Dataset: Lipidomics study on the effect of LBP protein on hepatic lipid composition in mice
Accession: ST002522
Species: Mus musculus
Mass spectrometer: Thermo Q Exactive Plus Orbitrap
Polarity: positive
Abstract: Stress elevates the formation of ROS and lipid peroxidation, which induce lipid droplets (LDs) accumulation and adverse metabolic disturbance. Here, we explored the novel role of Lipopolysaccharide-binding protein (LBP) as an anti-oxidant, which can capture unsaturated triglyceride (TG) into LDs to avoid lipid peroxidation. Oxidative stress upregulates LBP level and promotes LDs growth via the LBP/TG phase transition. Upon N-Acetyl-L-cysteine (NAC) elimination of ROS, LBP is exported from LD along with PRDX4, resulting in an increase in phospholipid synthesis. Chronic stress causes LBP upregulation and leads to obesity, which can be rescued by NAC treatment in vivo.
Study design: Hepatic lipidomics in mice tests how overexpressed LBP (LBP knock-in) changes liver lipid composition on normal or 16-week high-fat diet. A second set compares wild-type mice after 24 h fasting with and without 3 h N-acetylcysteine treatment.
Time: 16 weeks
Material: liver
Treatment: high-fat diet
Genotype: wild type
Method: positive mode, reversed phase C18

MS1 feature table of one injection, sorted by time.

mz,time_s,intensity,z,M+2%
352.3587,358,1.1e5,-,-
774.5673,358,9.7e4,1,-
884.5471,358,7.6e4,-,-
772.5528,361,1.1e5,1,-
369.3003,361,5.3e4,-,-
790.5632,363,4.3e5,1,17
872.7741,363,2.5e5,1,-
898.7894,363,1.4e5,-,-
924.8050,363,8.2e4,-,-
847.7624,363,8.0e4,-,-
926.8204,363,6.7e4,-,-
573.9031,363,5.5e4,-,-
312.3274,365,1.6e5,-,-
798.5680,366,8.0e4,-,-
878.7341,366,4.7e4,-,-
371.3172,367,2.1e5,-,-
624.4509,367,2.1e5,1,-
360.3252,367,1.9e5,-,-
758.5734,367,1.3e5,-,-
760.5880,367,1.2e5,1,-
782.5734,367,1.0e5,1,-
816.5790,367,9.0e4,1,-
340.3227,367,6.9e4,-,-
810.6051,367,6.7e4,-,-
786.6040,367,6.2e4,1,-
814.5636,369,2.0e5,1,-
326.3432,369,5.0e4,-,-
393.3001,370,1.6e5,-,-
325.2024,370,6.8e4,-,-
775.5714,370,4.7e4,-,-
399.3487,371,6.5e4,-,-
908.7807,373,5.6e4,1,-
902.8212,374,5.4e5,1,-
904.8358,374,4.2e5,1,25
872.7747,374,3.6e5,1,-
848.7743,374,3.5e5,1,-
900.8052,374,3.2e5,1,-
850.7889,374,3.1e5,1,-
898.7901,374,1.7e5,1,-
846.7591,374,1.5e5,-,-
424.8986,374,1.0e5,-,-
924.8044,374,1.0e5,-,-
898.7378,374,9.9e4,1,-
926.8208,374,9.1e4,-,-
930.8517,374,8.5e4,-,-
824.7744,374,7.9e4,-,-
928.8367,374,7.8e4,-,-
922.7898,374,7.5e4,-,-
932.8640,374,6.4e4,-,-
903.7458,374,5.8e4,-,-
306.8960,374,5.4e4,-,-
906.7651,374,5.0e4,-,-
288.9232,376,5.7e5,-,-
327.2907,376,5.6e4,-,-
437.3477,376,5.4e4,-,-
383.3176,376,5.1e4,-,-
269.1392,376,4.8e4,-,-
955.5742,377,1.6e5,1,-
464.3758,377,1.5e5,1,-
840.5772,377,5.1e4,-,-
661.4688,378,2.3e5,1,-
934.6448,378,1.5e5,1,-
656.5126,378,1.2e5,1,-
939.6009,378,1.2e5,-,-
416.3753,378,1.1e5,-,-
683.5249,378,6.7e4,-,-
272.9455,378,6.2e4,-,-
677.4425,378,5.3e4,-,-
697.5409,378,5.0e4,-,-
772.5531,380,9.5e4,-,-
297.2801,380,4.7e4,-,-
484.4745,381,6.1e4,-,-
312.8898,381,5.1e4,-,-
836.5479,384,1.6e5,1,-
687.4844,384,6.7e4,-,-
432.2825,384,5.3e4,-,-
841.5032,384,5.0e4,-,-
638.5756,385,4.7e4,-,-
354.3745,387,7.6e4,-,-
925.5249,387,7.3e4,-,-
815.5665,387,5.3e4,-,-
874.7901,392,7.6e5,-,-
872.7747,392,2.5e5,1,-
901.8088,392,1.5e5,-,-
898.7899,392,1.5e5,-,-
606.4800,392,7.1e4,-,-
906.8466,392,6.8e4,-,-
824.7746,392,6.3e4,-,-
758.5734,392,6.2e4,-,-
930.8514,392,5.8e4,-,-
316.2132,393,4.8e4,-,-
340.3590,395,2.9e5,1,-
878.7344,395,4.6e4,-,-
372.3211,396,5.1e4,-,-
504.3918,398,7.6e4,-,-
410.4741,398,6.5e4,-,-
812.5479,399,7.0e4,-,-
339.9055,399,6.7e4,-,-
261.1323,403,7.2e4,-,-
822.5692,403,4.9e4,-,-
305.1587,403,4.8e4,-,-
235.1340,406,5.0e4,-,-
814.5627,407,6.9e4,-,-
576.4684,408,2.5e5,1,-
792.5795,410,1.1e5,1,-
788.5469,410,7.2e4,-,-
776.5819,410,5.7e4,-,-
774.5683,411,1.0e5,1,-
457.2738,414,6.3e4,-,-
239.2260,414,5.0e4,-,-
331.1618,417,6.2e4,-,-
439.2152,418,6.2e4,-,-
620.4957,419,1.9e5,-,-
442.3031,419,9.1e4,-,-
379.0154,422,1.1e5,-,-
295.9578,422,1.1e5,-,-
513.8452,422,9.0e4,-,-
832.5168,422,7.7e4,-,-
776.2367,424,6.3e5,1,66
803.2478,424,1.9e5,-,-
356.9108,425,1.3e5,-,-
814.5637,426,2.1e5,1,-
368.3905,426,1.2e5,-,-
900.5645,426,1.1e5,-,-
905.5202,426,6.2e4,-,-
926.8198,428,5.4e4,-,-
782.5739,428,4.7e4,-,-
818.5948,429,2.3e5,1,-
476.3089,429,5.0e4,-,-
806.5589,430,1.9e5,1,-
802.5426,430,1.4e5,1,-
828.5584,433,2.0e5,1,-
800.5835,433,6.5e4,-,-
838.5635,434,3.1e5,1,25
843.5190,434,1.1e5,-,-
798.5679,434,9.6e4,-,-
902.8211,437,5.1e5,1,-
848.7742,437,3.8e5,1,-
872.7744,437,3.3e5,1,-
900.8050,437,3.1e5,1,-
850.7884,437,3.0e5,1,-
904.8353,437,3.0e5,-,-
898.7903,437,2.2e5,-,-
846.7579,437,1.2e5,-,-
906.8451,437,6.2e4,-,-
880.8327,437,6.0e4,-,-
824.7741,437,5.9e4,-,-
752.5258,437,5.8e4,-,-
232.9091,437,5.3e4,-,-
760.5876,437,4.9e4,-,-
878.5737,438,2.0e5,1,-
608.4687,438,9.5e4,-,-
492.8868,438,4.8e4,-,-
842.5951,440,1.1e5,1,-
442.3561,441,2.5e5,-,-
1394.7837,441,9.3e4,1,-
830.5596,441,7.1e4,-,-
317.1462,441,5.2e4,-,-
441.2997,443,2.7e5,-,-
1372.8013,443,1.7e5,1,-
719.8776,443,8.2e4,-,-
806.5595,444,3.5e5,1,-
483.3842,445,5.1e4,-,-
530.4080,448,4.9e4,-,-
379.0155,449,6.4e4,-,-
778.5423,451,6.4e5,1,-
1153.7269,451,1.4e5,1,-
1169.7229,451,1.1e5,1,-
819.5190,451,7.4e4,-,-
1175.7092,451,6.9e4,-,-
832.5738,451,4.9e4,-,-
814.5636,452,1.5e5,-,-
675.5474,454,2.0e5,1,-
788.5485,454,1.6e5,-,-
712.4897,454,1.2e5,-,-
611.3683,454,1.0e5,-,-
599.5065,454,8.9e4,-,-
626.2389,454,4.6e4,-,-
780.5575,455,6.7e5,-,-
900.5640,455,5.6e5,1,20
462.1487,455,4.2e5,1,23
905.5193,455,2.5e5,1,-
590.4844,455,2.3e5,1,-
445.1222,455,1.6e5,1,-
927.5006,455,1.1e5,-,-
830.5580,455,8.0e4,-,-
340.3589,455,6.3e4,-,-
612.4661,455,5.4e4,-,-
362.9280,455,4.8e4,-,-
623.5070,456,2.9e5,1,-
883.5372,456,1.7e5,-,-
368.3538,456,1.2e5,-,-
842.5935,456,5.8e4,-,-
698.2593,456,5.2e4,-,-
876.5556,458,2.9e5,1,-
670.2450,458,1.4e5,-,-
362.8671,458,6.8e4,-,-
440.8718,458,6.0e4,-,-
826.5395,459,1.7e5,-,-
430.9159,459,5.7e4,-,-
